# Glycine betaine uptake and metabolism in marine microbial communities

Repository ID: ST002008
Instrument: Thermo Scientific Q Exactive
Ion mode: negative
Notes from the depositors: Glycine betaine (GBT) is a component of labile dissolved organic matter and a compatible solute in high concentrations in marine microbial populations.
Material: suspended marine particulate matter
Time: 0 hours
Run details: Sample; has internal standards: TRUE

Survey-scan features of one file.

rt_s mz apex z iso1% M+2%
902 213.0887 1.6e5 - - -
902 96.0556 1.3e5 - - -
902 210.0784 1.3e5 - - -
902 108.0556 1.1e5 - - -
902 203.0936 9.4e4 - - -
902 139.0503 9.2e4 - - -
903 248.9223 1.8e5 - - -
903 213.0735 1.7e5 - - -
905 171.0669 5.3e5 - - -
905 130.0401 4.9e5 - - -
905 136.0506 4.5e5 - - -
905 159.0668 3.6e5 - - -
905 116.0244 1.8e5 - - -
905 119.0241 1.8e5 - - -
905 114.9352 1.6e5 - - -
905 184.0622 1.4e5 - - -
905 164.0457 1.1e5 - - -
905 200.0937 1.1e5 - - -
905 137.0347 1.0e5 - - -
905 88.0028 8.8e4 - - -
905 183.0669 8.3e4 - - -
906 125.0346 1.6e5 - - -
906 190.0729 1.5e5 - - -
906 100.0393 1.4e5 - - -
906 222.9147 1.2e5 - - -
906 137.9396 7.8e4 - - -
907 61.9983 1.8e5 - - -
907 60.9742 1.4e5 - - -
909 131.0353 6.3e5 - - -
909 210.0591 2.1e5 - - -
909 133.0591 9.9e4 - - -
909 214.9334 8.2e4 - - -
910 60.8695 6.4e5 - - -
910 256.9111 1.7e5 - - -
910 162.9593 1.2e5 - - -
911 61.0043 2.0e5 - - -
911 228.9320 1.2e5 - - -
912 171.1383 1.3e5 - - -
912 198.9555 1.2e5 - - -
915 114.9348 1.3e5 - - -
915 61.0267 3.0e5 - - -
916 141.0005 1.0e5 - - -
917 237.1244 9.4e4 - - -
921 60.9792 1.9e5 - - -
922 173.0462 1.7e5 - - -
922 152.0457 1.7e5 - - -
922 185.0826 1.1e5 - - -
922 164.0822 1.0e5 - - -
924 134.9809 1.3e5 - - -
924 122.9665 9.6e4 - - -
925 61.0174 4.1e5 - - -
925 60.9570 2.1e5 - - -
925 89.0133 1.4e5 - - -
926 60.9788 2.0e5 - - -
927 236.9148 1.3e5 - - -
927 135.0554 1.2e5 - - -
927 98.9657 8.9e4 - - -
928 105.0447 5.3e5 - - -
928 124.0506 3.8e5 - - -
928 65.9972 3.1e5 - - -
928 137.0347 2.2e5 - - -
928 119.0240 2.2e5 - - -
928 216.0888 2.1e5 - - -
928 135.9442 1.5e5 - - -
928 256.9112 1.5e5 - - -
928 129.0911 1.2e5 - - -
928 96.0080 1.1e5 - - -
928 191.0936 1.1e5 - - -
929 174.9735 8.7e4 - - -
930 304.9207 1.2e5 - - -
930 256.9466 1.0e5 - - -
931 206.9520 1.5e5 - - -
931 89.0232 1.4e5 - - -
931 272.9245 1.2e5 - - -
932 61.0042 5.1e5 - - -
932 198.9556 1.1e5 - - -
933 60.8695 6.8e5 - - -
933 96.9686 3.5e5 - - -
933 227.9281 2.6e5 - - -
933 117.9276 2.6e5 - - -
934 61.0269 2.9e5 - - -
934 114.9344 1.7e5 - - -
934 105.9348 1.6e5 - - -
934 222.9147 1.5e5 - - -
935 68.0130 7.4e5 - - -
935 82.0286 6.4e5 - - -
935 100.0393 1.9e5 - - -
935 113.0346 1.7e5 - - -
935 174.0778 1.1e5 - - -
936 194.9055 1.8e5 - - -
936 112.9981 1.7e5 - - -
936 114.9352 1.7e5 - - -
937 118.0400 5.0e5 - - -
937 130.0401 5.0e5 - - -
937 94.0286 1.6e5 - - -
937 99.9247 1.3e5 - - -
937 96.0080 1.2e5 - - -
938 171.0669 6.2e5 - - -
938 157.0512 5.9e5 - - -
938 110.0348 4.6e5 - - -
938 123.0553 4.2e5 - - -
938 125.0346 2.9e5 - - -
938 150.0300 1.8e5 - - -
938 139.0503 1.7e5 - - -
940 157.0115 1.3e5 - - -
941 96.0556 1.5e5 - - -
942 150.0664 6.8e5 - - -
942 159.0668 6.7e5 - - -
942 175.0619 6.4e5 - - -
942 189.0776 6.1e5 - - -
942 133.0509 6.1e5 - - -
942 93.0082 5.4e5 - - -
942 147.0667 5.2e5 - - -
942 186.0780 5.1e5 - - -
942 149.0460 4.5e5 - - -
942 177.0776 4.4e5 - - -
942 172.0622 4.2e5 - - -
942 198.0781 4.0e5 - - -
942 121.0397 3.9e5 - - -
942 160.0508 3.8e5 - - -
942 173.0825 3.8e5 - - -
942 144.0558 3.7e5 - - -
942 146.0714 3.1e5 - - -
942 135.0554 2.3e5 - - -
942 120.0193 1.8e5 - - -
942 88.0028 1.8e5 - - -
943 515.1633 1.5e5 - - -
943 166.0536 1.2e5 - - -
944 80.9156 1.2e5 - - -
945 122.0349 5.4e5 - - -
945 98.9657 1.2e5 - - -
946 92.0242 7.0e5 - - -
946 265.9106 1.4e5 - - -
947 339.9045 1.4e5 - - -
947 304.9203 1.2e5 - - -
950 92.0494 1.9e5 - - -
950 138.0187 1.8e5 - - -
950 105.9348 1.2e5 - - -
950 116.9333 1.1e5 - - -
951 66.0085 2.9e5 - - -
951 72.0079 1.9e5 - - -
951 101.0233 1.3e5 - - -
952 121.0285 2.8e5 - - -
953 165.0186 3.8e5 - - -
953 60.9566 3.0e5 - - -
953 272.9246 1.3e5 - - -
955 96.0556 1.7e5 - - -
955 134.9810 1.2e5 - - -
955 141.0005 9.2e4 - - -
956 60.9786 1.9e5 - - -
957 80.0105 1.5e5 - - -
958 61.0368 1.9e5 - - -
958 339.9044 1.8e5 - - -
958 129.0912 1.4e5 - - -
959 100.9845 3.9e5 - - -
959 198.9557 9.6e4 - - -
959 125.8990 7.2e4 - - -
960 120.0557 7.1e5 - - -
960 134.0350 6.9e5 - - -
960 130.0401 6.6e5 - - -
960 118.0400 6.5e5 - - -
960 171.0669 6.4e5 - - -
960 105.0447 6.3e5 - - -
960 157.0512 6.2e5 - - -
960 133.0509 5.6e5 - - -
960 150.0664 5.5e5 - - -
960 159.0668 5.4e5 - - -
960 175.0619 5.0e5 - - -
960 108.0192 4.8e5 - - -
960 90.0086 4.8e5 - - -
960 186.0780 4.7e5 - - -
960 110.0348 4.5e5 - - -
960 162.0665 4.4e5 - - -
960 147.0667 4.0e5 - - -
960 149.0460 3.1e5 - - -
960 160.0508 2.9e5 - - -
960 177.0775 2.9e5 - - -
960 173.0825 2.4e5 - - -
960 216.0889 2.0e5 - - -
960 134.0714 2.0e5 - - -
960 210.0782 1.9e5 - - -
960 206.9521 1.6e5 - - -
960 107.0372 1.5e5 - - -
960 100.0029 1.1e5 - - -
961 82.0286 7.4e5 - - -
961 95.0240 5.2e5 - - -
961 107.0240 5.1e5 - - -
961 124.0506 4.4e5 - - -
961 93.0082 3.7e5 - - -
961 138.0663 3.4e5 - - -
961 173.0462 3.4e5 - - -
961 202.0731 3.4e5 - - -
961 198.0781 2.9e5 - - -
961 144.0558 2.8e5 - - -
961 187.0620 2.7e5 - - -
961 140.0456 2.6e5 - - -
961 166.0616 2.5e5 - - -
961 146.0351 2.3e5 - - -
961 184.0623 2.0e5 - - -
961 137.0347 2.0e5 - - -
